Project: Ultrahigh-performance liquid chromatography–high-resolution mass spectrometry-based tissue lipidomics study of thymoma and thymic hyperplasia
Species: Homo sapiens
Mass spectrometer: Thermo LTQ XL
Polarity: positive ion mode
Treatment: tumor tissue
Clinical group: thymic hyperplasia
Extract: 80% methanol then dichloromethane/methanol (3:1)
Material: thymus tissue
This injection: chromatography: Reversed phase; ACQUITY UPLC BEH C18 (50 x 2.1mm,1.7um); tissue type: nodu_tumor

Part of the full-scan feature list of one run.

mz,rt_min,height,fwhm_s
758.221,13.45,6.9e5,20
121.122,13.47,1.1e5,16
102.127,13.55,3.5e5,8
145.169,13.55,8.0e4,8
118.085,13.60,8.6e4,14
102.127,13.64,3.5e5,7
174.160,13.66,9.0e4,24
102.127,13.68,3.3e5,5
118.086,13.77,8.1e4,5
799.668,13.79,1.4e5,18
614.570,13.79,8.3e4,11
748.620,13.81,1.0e5,17
102.127,13.83,3.3e5,7
844.687,13.85,3.7e5,14
690.601,13.89,8.9e4,10
662.570,13.90,8.4e4,10
774.636,13.94,1.2e5,12
640.586,13.96,3.2e5,12
612.555,13.96,2.7e5,11
102.127,13.98,3.2e5,9
121.122,14.01,1.5e5,4
638.571,14.03,4.9e5,10
102.127,14.03,3.4e5,5
624.628,14.03,2.9e5,12
429.404,14.03,1.1e5,154
666.602,14.05,4.5e5,12
730.573,14.10,9.2e4,10
118.086,14.10,8.2e4,23
828.692,14.12,4.2e5,9
102.127,14.14,3.4e5,4
436.341,14.14,1.1e5,135
578.586,14.16,1.9e5,9
102.127,14.17,3.5e5,6
802.676,14.21,1.6e5,6
102.127,14.24,3.0e5,4
813.685,14.30,5.4e6,13
790.630,14.33,8.2e4,7
816.646,14.35,1.6e5,9
594.581,14.36,2.7e5,8
121.122,14.36,2.2e5,7
826.674,14.36,1.7e5,6
787.670,14.38,5.1e6,9
647.458,14.38,2.2e5,7
646.612,14.40,2.7e5,7
691.670,14.40,9.4e4,8
620.597,14.45,4.1e5,7
606.617,14.45,2.0e5,7
665.654,14.45,1.4e5,7
177.033,14.45,1.3e5,45
102.127,14.48,3.3e5,4
177.033,14.51,1.3e5,6
121.122,14.55,2.5e5,16
648.628,14.57,5.2e5,8
102.127,14.57,3.6e5,6
810.680,14.57,1.4e5,6
774.599,14.58,8.8e4,6
102.127,14.62,3.8e5,5
784.665,14.62,1.5e5,5
118.086,14.62,9.3e4,33
815.698,14.64,2.4e5,7
177.033,14.65,1.5e5,20
832.240,14.71,6.7e5,6
666.638,14.71,1.1e5,6
121.122,14.72,2.9e5,6
827.698,14.72,8.7e4,8
801.684,14.78,8.4e5,7
833.709,14.79,1.3e5,6
642.602,14.85,2.3e5,8
614.571,14.85,2.2e5,7
177.033,14.88,1.4e5,13
640.586,14.88,1.2e5,6
668.617,14.88,8.5e4,6
708.510,14.88,8.0e4,35
121.122,14.92,2.9e5,16
632.632,14.92,1.0e5,5
102.127,14.93,4.2e5,3
606.617,14.97,4.4e5,6
651.675,14.97,1.4e5,6
102.127,15.00,4.1e5,7
841.714,15.04,1.5e5,7
648.628,15.06,5.1e5,11
693.686,15.06,1.6e5,10
102.127,15.07,3.6e5,4
121.122,15.07,2.8e5,6
815.700,15.09,2.8e6,8
622.612,15.09,3.6e5,7
772.273,15.09,1.1e5,12
667.670,15.09,8.0e4,5
121.122,15.11,3.2e5,12
649.631,15.12,2.2e5,10
237.091,15.14,1.9e5,136
132.101,15.14,1.1e5,113
102.127,15.16,3.9e5,5
177.033,15.16,1.4e5,10
118.086,15.16,1.0e5,28
102.127,15.21,4.4e5,7
906.258,15.21,1.2e5,5
102.127,15.28,4.4e5,4
102.127,15.32,4.5e5,8
177.033,15.32,1.4e5,6
